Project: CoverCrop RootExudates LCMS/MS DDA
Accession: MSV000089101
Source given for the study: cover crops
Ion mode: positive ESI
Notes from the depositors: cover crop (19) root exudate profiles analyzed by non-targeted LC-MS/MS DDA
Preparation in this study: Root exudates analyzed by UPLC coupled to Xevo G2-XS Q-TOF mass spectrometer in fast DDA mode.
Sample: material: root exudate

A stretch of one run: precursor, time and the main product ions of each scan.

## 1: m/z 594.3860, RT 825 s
• 594.3892;100
• 327.3136;68
• 133.0915;50
• 401.9768;50
• 573.9419;50
• 427.1728;45
• 476.2933;43
• 74.0971;41
• 147.0951;41
• 194.1181;41
• 504.3320;39
• 374.2047;38
• 531.5028;38
• 572.3000;38
• 222.0831;36
• 327.3326;36
• 105.0337;32
• 165.1644;32

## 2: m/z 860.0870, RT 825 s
• 860.0853;100
• 787.0500;11
• 842.7204;9
• 786.6730;6
• 664.2949;5
• 756.4963;4
• 841.8568;4
• 842.5789;4
• 163.1464;3
• 475.1116;3
• 857.6345;3
• 209.0652;3
• 475.3428;3
• 659.5326;3
• 824.6359;3
• 658.8453;3
• 452.2247;3
• 781.5654;3

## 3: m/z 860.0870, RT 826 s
• 567.3578;100
• 467.4155;91
• 684.4162;88
• 797.6691;88
• 133.0890;82
• 737.4507;82
• 726.9994;76
• 780.6964;76
• 663.7101;73
• 277.1808;71
• 353.1414;59
• 589.4643;59
• 765.4787;59
• 435.2645;56
• 851.5641;56
• 441.3043;53
• 798.5494;53

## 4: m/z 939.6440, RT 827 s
• 385.3033;100
• 269.7107;93
• 176.1430;56
• 156.0424;50
• 367.2152;50
• 736.4637;48
• 678.4075;43
• 724.0090;43
• 283.2652;39
• 615.5667;35
• 154.1395;33
• 231.1646;33
• 341.7720;33
• 786.5192;33

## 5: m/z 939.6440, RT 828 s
• 939.6348;100
• 640.3901;8
• 615.3413;3
• 210.9324;3
• 590.5859;3
• 405.2856;3
• 313.3149;2
• 367.7147;2
• 929.2796;2
• 786.5049;2
• 631.3160;2
• 766.4738;2
• 895.7763;2
• 913.2101;2

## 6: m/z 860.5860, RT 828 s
• 860.5921;100
• 668.9671;14
• 637.9317;12
• 715.6118;9
• 278.2437;9
• 843.6755;8
• 563.4153;7
• 798.5828;7
• 492.3373;6
• 181.0983;6
• 293.1945;6
• 538.1716;6
• 633.2405;6
• 226.1845;5
• 815.5857;5
• 101.0958;5
• 658.4324;5

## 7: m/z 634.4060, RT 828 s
• 116.0831;100
• 383.2363;78
• 517.4686;72
• 339.0209;61
• 607.3740;59
• 163.1085;57
• 100.1158;54
• 553.0523;54
• 310.1212;52
• 377.2613;50
• 622.4075;48
• 576.3658;43
• 159.0396;39
• 464.9893;39

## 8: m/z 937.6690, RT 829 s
• 339.2291;100
• 725.7074;40
• 397.7573;37
• 185.1089;35
• 630.9518;34
• 548.4778;32
• 282.1855;32
• 307.2744;31
• 796.0715;27
• 287.6818;24
• 369.7537;24
• 854.5942;24
• 732.4229;23
• 263.1693;22
• 275.1747;22
• 302.2052;20
• 933.3877;20
• 186.0844;19

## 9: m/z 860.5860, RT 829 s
• 860.5947;100
• 798.9702;6
• 442.3319;6
• 817.5231;5
• 760.2224;5
• 807.6096;5
• 478.2326;5
• 698.1270;5
• 604.4598;5
• 850.7743;5
• 608.2676;4
• 297.0373;4
• 638.4769;4

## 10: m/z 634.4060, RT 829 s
• 261.2010;100
• 263.1963;86
• 251.2055;78
• 593.8663;65
• 622.4438;59
• 574.4902;57
• 434.2409;51
• 517.4108;49
• 607.3522;49

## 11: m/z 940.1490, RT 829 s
• 940.1428;100
• 431.3213;5
• 459.9547;5
• 64.9782;4
• 588.9389;3
• 663.4584;3
• 159.1368;3
• 698.4821;3
• 859.0631;3
• 408.2316;3
• 560.4440;3
• 738.4358;3
• 800.6096;3

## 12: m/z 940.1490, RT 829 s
• 940.1450;100
• 597.5031;7
• 540.3126;6
• 371.1053;5
• 240.0513;5
• 575.2632;5
• 702.5497;5
• 615.4088;4
• 234.1762;3
• 627.3896;3
• 718.1640;3
• 708.3243;3
• 215.1823;3
• 462.3580;3
• 839.4485;3
• 923.7773;3
• 117.0947;2
• 891.4135;2

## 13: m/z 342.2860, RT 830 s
• 253.1336;100
• 230.0959;58
• 105.0729;39
• 121.0648;39
• 107.0761;24
• 173.0661;24
• 301.0718;24
• 301.0860;24

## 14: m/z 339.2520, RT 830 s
• 321.2580;100
• 297.1539;96
• 263.9719;80
• 179.1028;64
• 141.0782;46
• 131.0853;41
• 144.0772;36
• 206.1974;36
• 209.0756;36
• 107.9658;34
• 243.1259;32
• 282.0463;32

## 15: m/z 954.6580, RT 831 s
• 954.6439;100
• 937.9662;10
• 794.8530;9
• 846.7208;7
• 575.4036;7
• 696.4438;6
• 877.7927;6
• 677.3487;6
• 341.3422;6
• 615.3815;5
• 698.6766;5
• 935.9083;5
• 815.0738;5
• 855.5530;5

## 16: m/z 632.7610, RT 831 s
• 380.2598;100
• 514.4859;68
• 526.3447;58
• 563.3871;55
• 597.5412;55
• 380.7461;47
• 496.3382;45
• 191.0959;40
• 499.7162;40
• 587.4467;40
• 413.3100;38
• 523.4819;38
• 555.3779;38
• 503.4110;37
• 519.9820;37
• 587.4280;37
• 59.0502;35
• 393.1674;35

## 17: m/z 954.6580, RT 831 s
• 954.6470;100
• 597.9409;26
• 698.4976;20
• 936.9486;19
• 502.3222;17
• 414.2529;13
• 573.4948;11
• 650.3932;11
• 383.1749;10
• 117.0910;9
• 750.6358;9

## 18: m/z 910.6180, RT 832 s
• 910.6205;100
• 359.0798;6
• 421.7044;6
• 598.4119;6
• 100.1113;6
• 661.0266;5
• 387.2789;5
• 74.0941;4
• 108.0789;4
• 682.8714;4
• 829.0546;4

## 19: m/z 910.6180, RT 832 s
• 910.6219;100
• 199.1785;9
• 455.2780;8
• 848.5826;7
• 865.8323;7
• 297.1024;6
• 870.0906;5
• 316.1794;5
• 511.3499;5
• 221.0872;4
• 818.6269;4
• 842.6671;4
• 233.1806;4
• 255.2297;4
• 286.8496;4
• 405.3265;4
• 562.3798;4
• 600.3503;4

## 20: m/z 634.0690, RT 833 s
• 224.1786;100
• 235.2058;82
• 291.2382;71
• 620.6584;71
• 405.2774;66
• 309.1931;63
• 268.2423;58
• 615.2788;58
• 175.1344;53
• 554.8644;53
• 616.3892;50
• 280.1003;47
• 616.4656;47

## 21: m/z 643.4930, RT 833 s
• 133.0946;100
• 385.2501;66
• 460.2901;48
• 375.1684;46
• 117.0907;44
• 177.1176;44
• 415.2590;44
• 563.1998;44
• 223.1190;40
• 597.3896;40
• 601.9791;40
• 133.0872;39

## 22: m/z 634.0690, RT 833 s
• 380.3611;100
• 630.5606;80
• 262.1331;62
• 318.2946;58
• 173.1330;53
• 607.3557;51
• 297.2704;49
• 369.2430;49
• 421.2505;44
• 577.5059;44
• 603.2833;42
• 256.1719;40
• 573.5295;40
• 619.3986;40

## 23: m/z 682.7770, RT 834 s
• 682.7750;100
• 140.0924;30
• 590.3651;30
• 568.3358;29
• 281.2903;26
• 520.2515;24
• 627.4110;24
• 127.1448;23
• 649.4213;23
• 231.0817;22
• 603.4350;22
• 620.5515;21
• 162.1023;20
• 570.3229;20

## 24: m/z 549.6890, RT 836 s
• 271.2336;100
• 233.1676;57
• 438.2970;53
• 255.1617;42
• 355.9620;40
• 437.7795;40
• 267.1588;39
• 275.0780;32
• 220.1447;31
• 305.2350;31
• 444.9651;31
• 506.3468;31
• 156.0961;28
• 457.3275;28
• 467.3065;28
• 487.3251;28
• 494.2566;28
• 497.3396;28

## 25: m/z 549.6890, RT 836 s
• 279.2049;100
• 385.2785;68
• 186.8112;49
• 207.2089;49
• 506.3603;49
• 502.5869;36
• 365.3696;33
• 431.4252;33
• 438.2834;33
• 250.0806;31
• 518.1147;31
• 390.2654;29
• 107.0493;28
• 152.0943;28
• 239.1604;28
• 295.3107;25
• 380.7303;25
• 389.2409;25

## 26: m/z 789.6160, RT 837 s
• 742.5191;100
• 239.1241;23
• 634.0875;23
• 373.1138;21
• 670.5102;21
• 115.0718;20
• 691.4440;20
• 761.0099;20
• 409.3329;19
• 679.4302;19
• 649.0877;18
• 533.3707;17
• 540.5233;17
• 590.3694;17
• 704.5738;17

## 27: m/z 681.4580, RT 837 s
• 681.4479;100
• 608.4164;87
• 570.4512;76
• 525.8661;72
• 453.2947;61
• 463.3201;61
• 295.2354;52
• 540.3629;48
• 233.1195;46
• 536.3297;43
• 139.0364;39
• 265.2354;39
• 460.2939;39
• 512.3364;39
• 115.0733;37
• 406.2855;37
• 597.1255;37
• 277.1109;35

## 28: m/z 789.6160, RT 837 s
• 789.6194;100
• 674.4471;7
• 533.4205;7
• 677.4431;6
• 772.1184;5
• 173.1553;4
• 520.1335;4
• 402.2841;4
• 602.8478;3
• 491.4133;3
• 572.6535;3
• 57.0679;3
• 117.0902;3
• 168.1075;3
• 177.1089;3
• 277.1825;3
• 715.4862;3
• 591.5001;3

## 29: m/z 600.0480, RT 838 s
• 133.0959;100
• 394.2313;65
• 175.1554;55
• 111.1237;47
• 89.0604;40
• 133.0787;37
• 177.1205;37
• 219.1102;35
• 265.1699;35
• 518.1107;35
• 133.0858;33
• 260.2337;33
• 415.2505;33
• 221.1348;30
• 574.3985;30

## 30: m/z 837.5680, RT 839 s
• 837.5786;100
• 793.6703;15
• 210.2329;13
• 476.3021;12
• 439.6553;11
• 582.4570;11
• 117.0929;10
• 283.1161;9
• 115.0769;9
• 750.6676;9
• 252.1637;8
• 372.1673;8
• 548.2734;8
• 554.4719;8
• 734.3586;8
